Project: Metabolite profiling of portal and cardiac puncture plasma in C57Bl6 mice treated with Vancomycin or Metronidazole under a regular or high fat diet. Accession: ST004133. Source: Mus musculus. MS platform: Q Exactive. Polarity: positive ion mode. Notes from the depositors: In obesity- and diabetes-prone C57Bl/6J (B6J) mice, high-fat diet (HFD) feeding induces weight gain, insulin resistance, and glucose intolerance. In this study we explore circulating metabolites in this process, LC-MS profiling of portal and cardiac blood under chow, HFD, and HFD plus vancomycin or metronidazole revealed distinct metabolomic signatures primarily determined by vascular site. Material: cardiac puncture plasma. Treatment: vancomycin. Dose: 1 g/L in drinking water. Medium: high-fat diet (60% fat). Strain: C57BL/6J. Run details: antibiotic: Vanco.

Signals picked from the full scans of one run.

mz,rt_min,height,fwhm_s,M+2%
672.905,9.38,2.1e5,10,-
148.042,9.39,1.8e6,4,5
162.111,9.40,1.3e6,1,-
110.071,9.40,5.1e5,6,-
672.403,9.40,3.2e5,11,-
115.086,9.40,2.8e5,1,-
716.428,9.40,4.6e5,9,-
178.058,9.41,1.4e6,6,-
483.631,9.41,3.6e5,8,-
157.073,9.41,1.8e5,6,-
72.080,9.41,2.2e5,1,-
162.111,9.42,1.3e6,1,-
84.959,9.42,4.1e5,1,-
116.070,9.42,2.0e6,2,-
89.107,9.42,4.7e5,1,-
115.086,9.43,6.1e5,2,2
716.930,9.43,3.2e5,8,-
155.078,9.43,2.0e5,8,-
72.080,9.43,6.1e5,1,-
81.017,9.43,2.9e5,2,-
212.102,9.43,2.7e5,5,-
118.085,9.44,1.5e6,2,-
162.111,9.44,1.2e6,12,-
483.966,9.45,2.4e5,8,-
81.017,9.45,3.1e5,11,-
72.080,9.46,9.5e5,4,-
130.085,9.46,3.8e5,1,-
89.107,9.47,1.4e6,3,-
75.099,9.47,4.6e5,1,-
118.085,9.49,1.4e6,2,-
114.066,9.50,1.7e5,19,-
116.070,9.51,2.1e6,5,-
115.086,9.51,6.7e5,5,-
221.148,9.51,2.9e5,3,-
176.121,9.52,6.0e5,7,-
185.068,9.53,4.7e5,5,-
125.985,9.53,2.1e6,5,-
738.943,9.53,2.1e5,8,-
101.107,9.53,1.7e5,4,-
84.080,9.53,2.2e6,4,-
293.216,9.53,1.9e5,3,-
477.267,9.53,1.9e5,3,-
191.076,9.54,5.9e5,5,-
231.064,9.54,5.1e5,5,-
129.101,9.54,2.2e6,4,-
498.976,9.54,2.1e5,6,-
359.161,9.54,1.8e5,4,-
170.091,9.55,5.4e5,6,-
738.441,9.55,2.8e5,9,-
149.119,9.55,1.9e5,4,-
133.096,9.56,2.6e6,3,-
498.307,9.56,5.5e5,6,-
226.115,9.56,3.4e5,4,-
694.415,9.56,2.7e5,9,-
248.111,9.56,2.1e5,3,-
204.133,9.56,7.1e5,4,-
118.064,9.56,2.3e5,123,-
163.132,9.57,7.5e5,141,-
132.076,9.57,4.4e5,6,-
498.641,9.57,3.7e5,7,-
217.153,9.57,2.3e5,3,-
102.127,9.58,3.0e6,12,-
126.102,9.58,9.8e5,1,-
75.099,9.59,5.6e5,10,-
109.075,9.60,2.0e5,1,-
246.154,9.61,5.5e5,3,-
75.100,9.63,4.4e5,2,-
122.070,9.64,3.0e5,1,-
716.428,9.64,2.1e5,11,-
109.075,9.65,1.0e6,4,-
127.105,9.65,1.5e6,4,-
81.017,9.65,2.9e5,106,-
127.099,9.66,2.8e5,4,-
144.101,9.68,7.4e5,5,-
513.317,9.68,3.4e5,8,-
122.070,9.69,1.3e6,5,-
118.085,9.69,5.6e5,2,-
144.047,9.69,2.8e5,4,-
84.959,9.70,3.0e5,8,-
512.982,9.71,4.7e5,9,-
188.127,9.71,5.2e5,15,-
130.085,9.74,2.4e5,3,-
102.127,9.78,2.8e6,10,-
527.658,9.79,3.5e5,8,-
174.159,9.79,3.3e5,5,-
528.326,9.80,1.7e5,7,-
130.085,9.81,3.1e5,5,-
162.131,9.81,2.5e5,4,-
413.128,9.81,2.6e5,4,8
84.959,9.83,3.0e5,4,-
435.110,9.83,2.0e5,3,-
148.042,9.83,5.9e5,4,-
171.148,9.87,7.0e5,6,-
171.148,9.88,6.9e5,2,-
84.959,9.90,2.5e5,2,-
84.959,9.92,2.7e5,3,-
542.333,9.92,2.7e5,9,-
171.148,9.92,6.3e5,12,-
227.112,9.93,5.6e5,5,-
102.127,9.95,2.7e6,2,-
241.153,9.95,7.8e5,10,-
373.216,9.95,1.7e5,5,-
75.099,9.96,4.2e5,1,-
84.959,9.98,2.6e5,26,-
102.127,9.99,2.7e6,4,-
557.007,10.06,1.8e5,7,-
163.132,10.08,6.4e5,4,-
192.073,10.08,2.0e5,7,-
124.086,10.09,1.8e5,2,-
102.127,10.11,2.8e6,3,-
161.127,10.12,2.5e5,5,-
171.148,10.17,5.7e5,9,-
357.210,10.18,2.3e5,6,-
102.127,10.19,2.7e6,12,-
355.152,10.23,1.7e5,7,-
75.099,10.24,4.7e5,5,-
188.114,10.33,2.8e5,4,-
103.130,10.35,1.9e5,80,-
171.148,10.36,5.7e5,12,-
75.099,10.37,3.8e5,1,-
128.070,10.37,1.7e5,41,-
175.143,10.38,2.6e6,5,-
118.085,10.38,2.7e5,76,-
113.107,10.39,4.6e5,3,-
84.959,10.39,2.1e5,9,-
163.132,10.41,7.1e5,21,-
170.091,10.41,2.5e5,9,-
102.127,10.42,2.6e6,9,-
128.070,10.43,1.7e5,4,-
158.026,10.49,1.1e6,143,-
163.132,10.50,6.7e5,2,-
75.099,10.50,4.9e5,2,-
102.127,10.54,2.5e6,3,-
75.099,10.54,4.7e5,3,-
171.148,10.57,5.8e5,9,-
84.959,10.57,2.1e5,38,-
102.127,10.58,2.6e6,14,-
104.106,10.61,3.6e5,6,-
280.090,10.62,2.1e6,4,2
241.128,10.63,2.0e6,5,-
171.148,10.64,5.7e5,5,-
121.068,10.64,4.4e5,4,-
171.148,10.73,5.4e5,2,-
75.099,10.83,4.7e5,1,-
102.127,10.83,2.6e6,6,-
128.070,10.90,1.7e5,4,-
171.148,10.92,5.8e5,15,-
246.179,10.94,1.9e6,5,1
123.593,10.94,5.1e5,4,-
205.153,10.99,4.1e5,5,-
171.148,11.01,5.4e5,3,-
102.127,11.04,2.6e6,8,-
75.099,11.05,4.5e5,2,-
171.148,11.09,5.9e5,39,-
75.099,11.09,4.3e5,1,-
484.273,11.10,1.8e5,6,-
242.640,11.11,2.3e6,6,-
126.054,11.13,2.1e5,84,-
161.164,11.14,4.2e5,7,-
298.185,11.16,1.9e5,9,-
102.127,11.21,2.6e6,2,-
129.101,11.23,5.6e5,2,-
129.101,11.25,8.9e5,1,-
75.099,11.26,4.4e5,3,-
184.072,11.28,1.3e6,14,-
118.064,11.30,1.8e5,11,-
84.959,11.31,1.9e5,24,-
128.070,11.31,1.7e5,16,-
143.153,11.32,2.7e5,375,-
214.646,11.34,5.1e5,6,-
102.127,11.35,2.6e6,12,-
130.085,11.35,3.5e5,6,-
190.156,11.36,1.7e5,5,-
75.099,11.37,4.5e5,4,-
163.132,11.38,6.9e5,54,-
125.985,11.39,8.9e5,12,-
118.064,11.39,1.9e5,18,-
75.099,11.42,4.3e5,2,-
75.099,11.44,4.6e5,4,-
163.132,11.47,6.8e5,24,-
102.127,11.49,2.6e6,4,-
75.099,11.51,4.5e5,5,-
357.247,11.53,1.1e6,6,3
102.127,11.55,2.5e6,2,-
75.099,11.57,4.3e5,3,-
102.127,11.60,2.5e6,5,-
75.099,11.60,4.7e5,1,-
171.185,11.65,3.7e5,176,-
146.164,11.65,1.4e6,145,-
84.959,11.75,1.9e5,44,-
75.099,11.76,3.9e5,1,-
369.247,11.77,2.3e5,7,-
102.127,11.77,2.5e6,5,-
185.127,11.79,8.4e5,5,-
128.070,11.84,1.7e5,3,-
75.099,11.87,4.5e5,9,-
141.958,11.88,3.3e5,50,-
102.127,11.88,2.5e6,1,-
102.127,11.94,2.5e6,4,-
75.099,11.99,4.1e5,1,-
